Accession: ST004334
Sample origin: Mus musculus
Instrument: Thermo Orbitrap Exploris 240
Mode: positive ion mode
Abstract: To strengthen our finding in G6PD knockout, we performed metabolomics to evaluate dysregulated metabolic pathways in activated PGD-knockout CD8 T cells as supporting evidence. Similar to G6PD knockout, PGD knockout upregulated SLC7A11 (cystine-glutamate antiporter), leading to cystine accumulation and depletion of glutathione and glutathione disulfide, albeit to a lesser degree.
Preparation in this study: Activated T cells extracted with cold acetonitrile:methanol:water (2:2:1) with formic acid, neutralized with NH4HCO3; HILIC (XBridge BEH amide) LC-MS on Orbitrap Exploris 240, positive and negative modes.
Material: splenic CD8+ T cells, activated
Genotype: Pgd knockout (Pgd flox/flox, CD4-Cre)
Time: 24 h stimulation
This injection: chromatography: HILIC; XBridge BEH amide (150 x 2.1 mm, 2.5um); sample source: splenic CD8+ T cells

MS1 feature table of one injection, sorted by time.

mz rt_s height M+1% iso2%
246.185 146 5.9e4 - -
334.311 146 5.5e4 - -
310.311 147 6.9e5 14 -
406.353 147 3.7e5 - -
227.128 147 3.0e5 - -
384.348 147 2.9e5 - -
197.117 147 2.7e5 - -
478.411 147 2.7e5 24 -
505.088 147 2.6e5 39 27
234.221 147 2.3e5 - -
127.112 147 2.2e5 - -
429.089 147 1.7e5 - -
226.180 147 1.5e5 - -
283.227 147 1.5e5 - -
377.046 147 1.4e5 - -
581.599 147 1.4e5 - -
389.327 147 1.3e5 - -
173.132 147 1.2e5 - -
221.153 147 1.2e5 - -
326.306 147 1.2e5 - -
567.583 147 1.2e5 - -
244.190 147 9.7e4 - -
163.148 147 9.3e4 - -
460.234 147 9.2e4 - -
413.197 147 8.6e4 - -
265.216 147 7.5e4 - -
319.227 147 7.1e4 - -
376.143 147 7.1e4 - -
191.143 147 6.0e4 - -
325.201 147 5.7e4 - -
354.265 147 5.1e4 - -
520.510 147 4.8e4 - -
545.351 147 4.2e4 - -
350.327 148 6.4e5 - -
450.380 148 6.0e5 23 -
238.253 148 5.1e5 - -
364.343 148 4.8e5 13 -
522.437 148 4.5e5 27 -
213.185 148 3.4e5 - -
255.195 148 3.4e5 - -
268.264 148 3.1e5 - -
312.291 148 2.4e5 - -
291.116 148 2.3e5 - -
308.168 148 2.2e5 - -
246.221 148 1.8e5 - -
241.179 148 1.4e5 - -
347.316 148 1.3e5 - -
295.190 148 1.1e5 - -
267.232 148 1.0e5 - -
461.384 148 1.0e5 - -
191.179 148 9.6e4 - -
691.188 148 8.7e4 - -
214.216 148 8.1e4 - -
392.374 148 5.5e4 - -
367.319 148 5.4e4 - -
251.200 148 4.9e4 - -
330.228 149 6.3e5 11 -
282.279 149 4.9e5 - -
433.353 149 3.9e5 27 -
242.248 149 3.8e5 - -
251.164 149 3.5e5 - -
258.221 149 3.3e5 - -
352.321 149 2.6e5 - -
333.300 149 2.5e5 - -
237.148 149 2.2e5 - -
245.128 149 2.0e5 - -
199.169 149 1.6e5 - -
182.154 149 1.5e5 - -
387.215 149 1.5e5 - -
275.258 149 1.2e5 - -
302.196 149 1.2e5 - -
228.232 149 1.1e5 - -
157.086 149 1.0e5 - -
378.358 149 9.1e4 - -
701.232 149 8.8e4 - -
577.520 149 6.9e4 - -
181.158 149 6.6e4 - -
304.263 149 6.4e4 - -
220.169 149 6.0e4 - -
137.132 149 5.6e4 - -
391.342 150 7.0e5 21 -
167.143 150 3.2e5 - -
123.117 150 2.8e5 - -
295.261 150 2.8e5 - -
566.463 150 2.7e5 31 -
599.391 150 2.5e5 34 -
484.191 150 2.5e5 - -
223.169 150 1.6e5 - -
137.096 150 1.2e5 - -
218.121 150 1.2e5 - -
284.259 150 1.1e5 - -
215.127 150 8.6e4 - -
415.037 150 8.3e4 - -
235.133 150 6.9e4 - -
436.400 150 5.7e4 - -
193.195 150 5.1e4 - -
213.149 151 6.9e5 - -
195.137 151 5.3e5 - -
230.175 151 5.2e5 - -
185.153 151 2.9e5 - -
319.284 151 2.9e5 - -
294.152 151 2.3e5 - -
300.216 151 2.2e5 - -
135.080 151 1.6e5 - -
399.311 151 1.5e5 - -
356.280 151 1.5e5 - -
421.353 151 1.4e5 - -
367.336 151 1.3e5 - -
327.228 151 1.3e5 - -
422.385 151 1.1e5 - -
414.406 151 1.1e5 - -
218.190 151 8.1e4 - -
284.186 151 7.8e4 - -
402.228 151 6.5e4 - -
203.139 152 1.9e5 - -
398.342 152 1.9e5 - -
328.321 152 1.7e5 - -
431.069 152 1.6e5 - -
298.274 152 1.5e5 - -
247.226 152 1.4e5 - -
313.322 152 1.3e5 - -
225.148 152 1.2e5 - -
258.170 152 1.2e5 - -
153.127 152 9.3e4 - -
309.206 152 7.6e4 - -
149.132 152 7.5e4 - -
408.369 153 7.0e5 25 -
400.306 153 4.6e5 - -
652.295 153 4.5e5 41 -
181.122 153 3.8e5 - -
226.159 153 3.6e5 24 28
610.490 153 3.5e5 32 -
276.232 153 3.5e5 - -
367.132 153 2.6e5 - -
768.554 153 2.5e5 42 -
199.133 153 2.3e5 - -
308.280 153 2.2e5 - -
204.174 153 2.1e5 - -
291.253 153 2.1e5 - -
244.154 153 2.0e5 - -
216.159 153 1.7e5 - -
225.185 153 1.7e5 - -
288.180 153 1.5e5 - -
254.248 153 1.4e5 - -
466.411 153 1.3e5 - -
179.106 153 1.1e5 - -
239.200 153 1.1e5 - -
171.138 153 1.1e5 - -
283.190 153 1.0e5 - -
794.571 153 9.5e4 - -
796.587 153 9.3e4 - -
207.174 153 9.2e4 - -
313.237 153 8.4e4 - -
351.330 153 8.2e4 - -
267.195 153 7.8e4 - -
151.111 153 7.2e4 - -
330.264 153 7.0e4 - -
295.118 154 4.2e5 - -
397.201 154 4.1e5 27 -
554.176 154 3.4e5 46 24
240.180 154 3.2e5 - -
171.101 154 3.2e5 - -
628.196 154 3.2e5 49 -
463.131 154 2.8e5 34 -
654.516 154 2.3e5 - -
125.096 154 1.7e5 - -
335.279 154 1.5e5 - -
141.091 154 1.5e5 - -
169.086 154 1.4e5 - -
267.159 154 1.4e5 - -
153.091 154 1.3e5 - -
510.437 154 1.3e5 - -
502.374 154 1.3e5 97 -
139.112 154 1.2e5 - -
239.128 154 1.1e5 - -
694.455 154 1.1e5 - -
257.179 154 1.0e5 - -
407.337 154 9.9e4 - -
332.207 154 9.4e4 - -
270.243 154 9.0e4 - -
318.191 154 8.9e4 - -
535.215 154 8.3e4 - -
265.143 154 8.0e4 - -
272.222 154 7.9e4 - -
286.274 154 7.5e4 - -
150.091 154 6.6e4 - -
304.212 154 6.5e4 - -
193.122 154 6.3e4 - -
255.170 154 6.0e4 - -
334.223 154 5.9e4 - -
546.307 155 6.0e5 28 -
626.484 155 6.0e5 32 -
502.281 155 5.9e5 31 -
571.338 155 4.3e5 34 -
532.327 155 3.7e5 - -
453.168 155 3.1e5 - -
536.212 155 3.0e5 32 -
177.091 155 2.8e5 - -
204.105 155 2.6e5 - -
284.207 155 2.4e5 - -
212.149 155 2.0e5 - -
185.117 155 1.9e5 - -
239.163 155 1.9e5 - -
227.659 155 1.9e5 - -
167.106 155 1.7e5 - -
211.169 155 1.5e5 - -
410.348 155 1.3e5 - -
530.312 155 1.3e5 - -
446.254 155 1.3e5 - -
209.117 155 1.3e5 - -
766.560 155 1.2e5 - -
578.259 155 1.1e5 - -
536.286 155 9.0e4 - -
202.143 155 9.0e4 - -
192.138 155 8.7e4 - -
300.290 155 8.4e4 - -
155.118 155 7.8e4 - -
253.143 155 7.7e4 - -
328.233 155 7.2e4 - -
143.107 155 7.2e4 - -
130.159 155 6.6e4 - -
223.133 155 6.5e4 - -
167.154 155 5.7e4 - -
183.101 156 6.9e5 - -
413.779 156 4.5e5 - -
165.091 156 4.2e5 - -
258.206 156 4.1e5 - -
151.123 156 3.4e5 - -
396.332 156 3.3e5 - -
415.777 156 2.6e5 - -
357.050 156 2.5e5 - -
411.781 156 2.4e5 - -
209.165 156 1.8e5 - -
197.153 156 1.8e5 - -
215.164 156 1.5e5 - -
399.763 156 1.5e5 - -
121.101 156 1.5e5 - -
290.196 156 1.2e5 - -
504.710 156 1.1e5 - -
401.762 156 1.0e5 - -
280.191 156 9.7e4 - -
191.164 156 9.0e4 - -
430.806 156 8.9e4 - -
646.286 156 7.4e4 - -
554.463 156 7.3e4 - -
248.201 156 7.2e4 - -
179.143 156 7.1e4 - -
193.158 156 6.9e4 - -
165.127 156 6.8e4 - -
196.169 156 5.9e4 - -
606.291 156 5.9e4 - -
157.122 156 5.9e4 - -
445.234 157 7.0e5 24 -
326.844 157 6.7e5 - -
387.193 157 6.6e5 17 -
367.115 157 6.5e5 17 -
242.211 157 6.1e5 - -
123.080 157 5.1e5 - -
500.305 157 4.7e5 - -
192.102 157 4.0e5 - -
310.830 157 3.9e5 - -
308.832 157 3.0e5 - -
246.170 157 2.6e5 - -
486.285 157 2.2e5 - -
234.133 157 2.1e5 - -
341.872 157 2.1e5 - -
262.165 157 1.8e5 - -
229.143 157 1.7e5 - -
339.874 157 1.7e5 - -
312.828 157 1.7e5 - -
546.401 157 1.6e5 - -
454.375 157 1.3e5 - -
670.511 157 1.3e5 - -
162.127 157 1.2e5 - -
274.165 157 1.1e5 - -
274.201 157 1.1e5 - -
343.870 157 1.1e5 - -
328.877 157 1.0e5 - -
564.244 157 9.5e4 - -
127.075 157 9.0e4 - -
328.842 157 8.9e4 - -
274.941 157 8.0e4 - -
211.133 158 4.8e5 - -
224.186 158 2.5e5 - -
310.201 158 2.2e5 - -
440.359 158 2.0e5 - -
482.294 158 1.5e5 - -
208.096 158 1.4e5 - -
144.138 158 1.3e5 - -
237.946 158 1.2e5 - -
324.163 158 8.6e4 - -
310.003 158 6.0e4 - -
176.071 159 5.4e5 - -
691.187 159 2.4e5 39 -
357.088 159 2.3e5 - -
278.175 159 1.7e5 - -
239.944 159 1.1e5 - -
254.175 159 1.0e5 - -
271.201 159 8.7e4 - -
210.058 159 7.1e4 - -
297.134 160 5.7e5 - -
380.164 160 5.0e5 16 -
300.181 160 2.3e5 - -
193.086 160 1.9e5 - -
183.138 160 1.5e5 - -
268.212 160 1.3e5 - -
590.427 160 1.1e5 - -
219.899 161 6.5e5 - -
335.106 161 5.1e5 - -
330.191 161 4.0e5 - -
277.240 161 2.9e5 - -
484.384 161 2.6e5 - -
169.122 161 1.5e5 - -
129.091 161 1.2e5 - -
265.137 161 1.2e5 - -
498.400 161 1.1e5 - -
426.343 161 9.8e4 - -
252.105 161 7.5e4 - -
366.249 161 6.8e4 - -
288.290 162 6.0e5 - -
221.897 162 5.6e5 - -
672.526 162 5.2e5 44 -
431.207 162 4.6e5 - -
210.899 162 3.7e5 - -
212.897 162 3.1e5 - -
250.941 162 2.9e5 - -
252.939 162 2.8e5 - -
665.208 162 2.7e5 38 -
214.180 162 2.2e5 - -
634.453 162 2.2e5 - -
476.264 162 2.2e5 39 -
301.212 162 2.0e5 - -
192.888 162 1.7e5 - -
470.369 162 1.5e5 - -
155.154 162 1.4e5 - -
236.916 162 1.4e5 - -
269.211 162 1.4e5 - -
542.427 162 1.2e5 - -
588.316 162 1.1e5 - -
223.895 162 1.1e5 - -
132.965 162 1.1e5 - -
200.164 162 1.1e5 - -
453.189 162 1.1e5 - -
222.149 162 1.1e5 - -
464.228 162 1.0e5 - -
170.154 162 9.0e4 - -
184.133 162 9.0e4 - -
257.186 162 8.2e4 - -
320.207 162 7.9e4 - -
310.115 162 7.5e4 - -
343.212 162 7.1e4 - -
198.185 162 6.9e4 - -
218.154 162 6.8e4 - -
232.154 162 6.2e4 - -
348.239 162 5.1e4 - -
448.233 163 4.6e5 26 -
142.086 163 3.3e5 - -
288.254 163 3.3e5 - -
971.574 163 3.0e5 69 -
528.411 163 2.2e5 - -
678.479 163 2.2e5 - -
387.104 163 1.7e5 - -
766.560 163 1.7e5 48 -
485.359 163 1.6e5 - -
628.195 163 1.5e5 61 -
850.252 163 1.3e5 - -
702.214 163 1.3e5 - -
194.887 163 1.2e5 - -
360.239 163 1.1e5 - -
180.102 163 1.1e5 - -
951.345 163 1.1e5 - -
762.559 163 1.0e5 - -
162.009 163 1.0e5 - -
149.013 163 1.0e5 - -
701.279 163 9.4e4 - -
688.284 163 9.1e4 - -
555.176 163 8.9e4 - -
388.269 163 8.2e4 - -
175.123 163 7.8e4 - -
998.289 163 7.2e4 - -
213.185 163 6.8e4 - -
214.895 163 6.6e4 - -
357.059 163 6.4e4 - -
253.227 163 6.1e4 - -
518.369 163 6.1e4 - -
686.231 164 3.9e5 37 -
174.112 164 3.2e5 - -
716.552 164 2.8e5 37 -
130.966 164 2.6e5 - -
123.964 164 1.9e5 - -
301.041 164 1.4e5 - -
331.205 164 1.3e5 - -
456.353 164 1.3e5 - -
294.191 164 1.2e5 - -
212.164 164 1.1e5 - -
480.157 164 1.1e5 - -
208.169 164 1.0e5 - -
239.198 164 9.9e4 - -
174.128 164 9.5e4 - -
353.091 164 8.6e4 - -
